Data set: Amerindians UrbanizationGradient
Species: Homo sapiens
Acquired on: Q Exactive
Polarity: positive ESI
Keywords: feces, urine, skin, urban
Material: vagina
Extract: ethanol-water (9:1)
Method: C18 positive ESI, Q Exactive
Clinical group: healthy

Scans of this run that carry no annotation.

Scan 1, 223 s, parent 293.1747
(71.0496, 39) (81.0702, 61) (93.0700, 40) (95.0856, 59) (99.0442, 56) (99.0805, 39) (107.0857, 64) (109.0649, 42) (109.1014, 46) (119.0857, 39) (121.1013, 41) (123.0806, 51) (125.0600, 37) (125.0961, 45) (127.1118, 46) (133.1012, 39) (147.1170, 44) (149.0963, 56) (151.1121, 39) (275.1639, 36) (275.2005, 61) (293.1730, 100)

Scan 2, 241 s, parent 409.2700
(81.0701, 63) (83.0494, 47) (85.0649, 51) (93.0701, 55) (95.0856, 91) (99.0442, 100) (101.0599, 74) (107.0858, 89) (109.0650, 75) (109.1013, 54) (119.0854, 50) (121.1014, 48) (123.0807, 69) (125.0962, 100) (127.1118, 68) (135.0807, 50) (137.0963, 48) (149.0967, 58) (153.0911, 51) (155.1069, 63) (165.0916, 59) (285.1016, 51)

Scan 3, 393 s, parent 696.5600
(57.0704, 93) (81.0702, 88) (87.0444, 56) (89.0599, 100) (93.0701, 61) (95.0855, 68) (99.0442, 71) (107.0858, 67) (109.0648, 74) (125.0961, 60) (149.0965, 97) (151.1122, 57) (153.0913, 67) (165.0914, 64) (167.1072, 68) (183.1021, 73) (359.2228, 63) (377.2326, 99) (439.2046, 65) (511.2620, 76) (567.3258, 67) (623.3887, 74)

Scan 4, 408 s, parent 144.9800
(62.9296, 15) (103.9557, 10) (121.9663, 100) (144.9823, 8)

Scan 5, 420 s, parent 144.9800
(62.9296, 16) (103.9557, 11) (121.9663, 100) (144.9824, 6)

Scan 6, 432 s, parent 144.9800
(62.9296, 16) (103.9557, 12) (121.9663, 100) (144.9823, 6)

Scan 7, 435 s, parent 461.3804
(57.0705, 3) (67.0547, 2) (71.0860, 4) (81.0702, 4) (83.0856, 3) (85.1015, 3) (95.0855, 6) (97.1010, 2) (107.0856, 3) (109.1015, 4) (119.0857, 3) (121.1012, 3) (123.1170, 4) (133.1267, 2) (149.1329, 2) (151.0563, 2) (163.0585, 4) (328.3548, 2) (379.7924, 3) (406.4001, 2) (461.3817, 100)

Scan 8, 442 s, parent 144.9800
(62.9296, 16) (103.9557, 12) (121.9663, 100) (144.9824, 6)
